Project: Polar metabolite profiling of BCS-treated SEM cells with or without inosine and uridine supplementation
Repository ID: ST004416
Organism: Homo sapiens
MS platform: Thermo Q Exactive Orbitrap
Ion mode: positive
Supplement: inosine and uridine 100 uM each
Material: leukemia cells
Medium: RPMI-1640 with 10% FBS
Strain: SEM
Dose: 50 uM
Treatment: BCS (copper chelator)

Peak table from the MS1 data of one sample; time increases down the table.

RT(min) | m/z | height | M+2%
6.00 | 425.287 | 1.7e5 | -
6.00 | 459.988 | 1.1e5 | -
6.00 | 181.028 | 9.1e4 | -
6.00 | 121.087 | 8.7e4 | -
6.00 | 152.034 | 8.2e4 | -
6.02 | 118.075 | 7.0e5 | -
6.02 | 157.170 | 4.3e5 | -
6.02 | 262.128 | 2.2e5 | -
6.02 | 116.056 | 1.4e5 | -
6.02 | 501.002 | 1.3e5 | -
6.02 | 141.139 | 1.0e5 | -
6.02 | 163.112 | 1.0e5 | -
6.02 | 159.149 | 9.6e4 | -
6.03 | 459.974 | 2.9e5 | -
6.03 | 830.905 | 1.5e5 | -
6.03 | 89.997 | 6.1e4 | -
6.05 | 116.103 | 6.5e5 | -
6.05 | 206.077 | 2.2e5 | -
6.05 | 184.060 | 2.0e5 | -
6.05 | 348.994 | 1.5e5 | -
6.05 | 240.152 | 9.7e4 | -
6.05 | 343.258 | 9.3e4 | -
6.05 | 124.039 | 8.1e4 | -
6.07 | 367.004 | 6.7e5 | -
6.07 | 167.081 | 1.2e5 | -
6.07 | 167.048 | 1.2e5 | -
6.07 | 166.071 | 9.2e4 | -
6.09 | 257.076 | 4.2e5 | -
6.09 | 189.123 | 2.1e5 | -
6.09 | 116.061 | 1.7e5 | -
6.09 | 273.071 | 1.5e5 | -
6.11 | 836.913 | 6.6e5 | 25
6.11 | 852.886 | 1.9e5 | -
6.11 | 124.024 | 1.5e5 | -
6.11 | 188.055 | 1.4e5 | -
6.11 | 779.518 | 1.1e5 | -
6.11 | 413.007 | 1.1e5 | -
6.11 | 114.128 | 9.5e4 | -
6.11 | 284.133 | 9.1e4 | -
6.13 | 457.303 | 3.2e5 | -
6.13 | 191.102 | 2.1e5 | -
6.13 | 394.352 | 1.9e5 | -
6.13 | 270.073 | 1.8e5 | -
6.13 | 170.081 | 1.7e5 | -
6.13 | 113.107 | 1.6e5 | -
6.13 | 158.027 | 1.3e5 | -
6.13 | 146.027 | 1.2e5 | -
6.13 | 162.076 | 1.2e5 | -
6.13 | 280.090 | 8.6e4 | -
6.13 | 548.504 | 8.1e4 | -
6.13 | 133.079 | 7.5e4 | -
6.15 | 182.048 | 3.1e5 | -
6.15 | 217.118 | 2.6e5 | -
6.15 | 710.996 | 1.8e5 | -
6.15 | 299.037 | 1.3e5 | -
6.15 | 200.055 | 1.1e5 | -
6.15 | 242.175 | 7.7e4 | -
6.17 | 440.942 | 2.1e5 | -
6.17 | 303.081 | 2.0e5 | -
6.17 | 176.037 | 2.0e5 | -
6.17 | 143.154 | 1.8e5 | -
6.17 | 258.108 | 1.6e5 | -
6.17 | 391.086 | 1.4e5 | -
6.17 | 653.103 | 1.2e5 | -
6.17 | 404.118 | 1.1e5 | -
6.19 | 390.119 | 7.3e5 | -
6.19 | 424.107 | 2.0e5 | -
6.19 | 176.092 | 1.9e5 | -
6.19 | 778.514 | 1.8e5 | -
6.19 | 327.031 | 1.8e5 | -
6.19 | 158.045 | 1.6e5 | -
6.19 | 213.160 | 1.2e5 | -
6.19 | 152.047 | 8.7e4 | -
6.21 | 447.054 | 3.0e5 | -
6.21 | 207.105 | 2.1e5 | -
6.21 | 259.044 | 1.7e5 | -
6.21 | 311.036 | 1.4e5 | -
6.21 | 146.165 | 1.4e5 | -
6.21 | 160.097 | 1.3e5 | -
6.21 | 179.064 | 1.1e5 | -
6.21 | 775.601 | 1.0e5 | -
6.23 | 90.091 | 6.5e5 | -
6.23 | 261.144 | 3.2e5 | -
6.23 | 344.133 | 3.0e5 | -
6.23 | 681.028 | 3.0e5 | -
6.23 | 278.123 | 2.2e5 | -
6.23 | 190.071 | 1.6e5 | -
6.23 | 423.092 | 1.5e5 | -
6.23 | 630.048 | 1.4e5 | -
6.23 | 201.087 | 1.3e5 | -
6.23 | 302.243 | 1.2e5 | -
6.23 | 101.107 | 1.1e5 | -
6.23 | 429.044 | 1.1e5 | -
6.23 | 397.073 | 9.4e4 | -
6.23 | 345.080 | 9.2e4 | -
6.23 | 187.180 | 8.5e4 | -
6.25 | 275.087 | 7.4e5 | -
6.25 | 233.065 | 6.7e5 | -
6.25 | 485.070 | 3.4e5 | -
6.25 | 221.113 | 3.2e5 | -
6.25 | 187.108 | 2.9e5 | -
6.25 | 157.061 | 2.8e5 | -
6.25 | 188.092 | 2.6e5 | -
6.25 | 277.055 | 2.2e5 | -
6.25 | 205.082 | 2.1e5 | -
6.25 | 215.055 | 1.5e5 | -
6.25 | 154.050 | 1.4e5 | -
6.25 | 114.055 | 1.2e5 | -
6.25 | 575.129 | 1.2e5 | -
6.25 | 403.084 | 1.1e5 | -
6.25 | 267.047 | 1.0e5 | -
6.27 | 463.088 | 7.0e5 | -
6.27 | 263.064 | 6.3e5 | -
6.27 | 217.082 | 5.8e5 | -
6.27 | 555.111 | 5.5e5 | -
6.27 | 155.010 | 4.4e5 | -
6.27 | 190.107 | 3.0e5 | -
6.27 | 538.004 | 2.8e5 | -
6.27 | 347.096 | 2.2e5 | -
6.27 | 359.253 | 1.9e5 | -
6.27 | 462.091 | 1.8e5 | -
6.27 | 272.076 | 1.8e5 | -
6.27 | 230.113 | 1.7e5 | -
6.27 | 394.170 | 1.6e5 | -
6.27 | 554.115 | 1.4e5 | -
6.27 | 244.093 | 1.4e5 | -
6.27 | 230.065 | 1.4e5 | -
6.27 | 168.069 | 1.3e5 | -
6.27 | 249.060 | 1.1e5 | -
6.27 | 138.091 | 1.0e5 | -
6.28 | 424.088 | 5.3e5 | -
6.28 | 164.055 | 5.1e5 | -
6.28 | 209.044 | 4.5e5 | -
6.28 | 441.102 | 3.8e5 | -
6.28 | 386.168 | 2.5e5 | -
6.28 | 480.115 | 2.3e5 | -
6.28 | 501.389 | 2.2e5 | -
6.28 | 245.052 | 2.1e5 | -
6.28 | 410.373 | 1.7e5 | -
6.28 | 297.134 | 1.7e5 | -
6.28 | 357.080 | 1.5e5 | -
6.28 | 187.071 | 1.2e5 | -
6.28 | 228.050 | 1.2e5 | -
6.28 | 242.065 | 1.1e5 | -
6.28 | 302.086 | 9.9e4 | -
6.30 | 127.076 | 7.9e5 | -
6.30 | 321.128 | 7.4e5 | -
6.30 | 116.038 | 4.0e5 | -
6.30 | 814.461 | 3.4e5 | -
6.30 | 119.034 | 3.2e5 | -
6.30 | 533.131 | 3.0e5 | -
6.30 | 260.076 | 3.0e5 | -
6.30 | 103.039 | 2.8e5 | -
6.30 | 155.034 | 2.4e5 | -
6.30 | 453.173 | 2.2e5 | -
6.30 | 71.013 | 1.7e5 | -
6.30 | 201.039 | 1.7e5 | -
6.30 | 164.092 | 1.6e5 | -
6.30 | 377.088 | 1.6e5 | -
6.30 | 144.138 | 1.4e5 | -
6.30 | 247.057 | 1.3e5 | -
6.30 | 203.055 | 1.3e5 | -
6.30 | 280.162 | 9.8e4 | -
6.32 | 323.108 | 4.6e5 | -
6.32 | 191.038 | 4.3e5 | -
6.32 | 142.096 | 3.8e5 | -
6.32 | 113.023 | 3.6e5 | -
6.32 | 215.175 | 2.9e5 | -
6.32 | 87.044 | 2.8e5 | -
6.32 | 173.044 | 2.8e5 | -
6.32 | 185.044 | 2.4e5 | -
6.32 | 85.028 | 2.4e5 | -
6.32 | 91.054 | 2.1e5 | -
6.32 | 288.076 | 2.0e5 | -
6.32 | 297.081 | 1.9e5 | -
6.32 | 97.028 | 1.7e5 | -
6.32 | 101.023 | 1.5e5 | -
6.32 | 129.091 | 1.4e5 | -
6.32 | 199.060 | 1.4e5 | -
6.32 | 371.315 | 1.3e5 | -
6.32 | 194.113 | 1.2e5 | -
6.32 | 785.586 | 1.2e5 | -
6.32 | 112.087 | 1.1e5 | -
6.32 | 147.080 | 9.9e4 | -
6.32 | 452.135 | 9.8e4 | -
6.34 | 319.063 | 7.6e5 | -
6.34 | 147.044 | 6.2e5 | -
6.34 | 149.044 | 4.6e5 | -
6.34 | 141.018 | 3.8e5 | -
6.34 | 173.081 | 3.7e5 | -
6.34 | 183.029 | 3.7e5 | -
6.34 | 144.096 | 3.2e5 | -
6.34 | 129.064 | 2.4e5 | -
6.34 | 380.154 | 2.2e5 | -
6.34 | 308.133 | 2.1e5 | -
6.34 | 150.027 | 2.0e5 | -
6.34 | 198.089 | 1.8e5 | -
6.34 | 515.120 | 1.6e5 | -
6.34 | 547.127 | 1.6e5 | -
6.34 | 500.081 | 1.5e5 | -
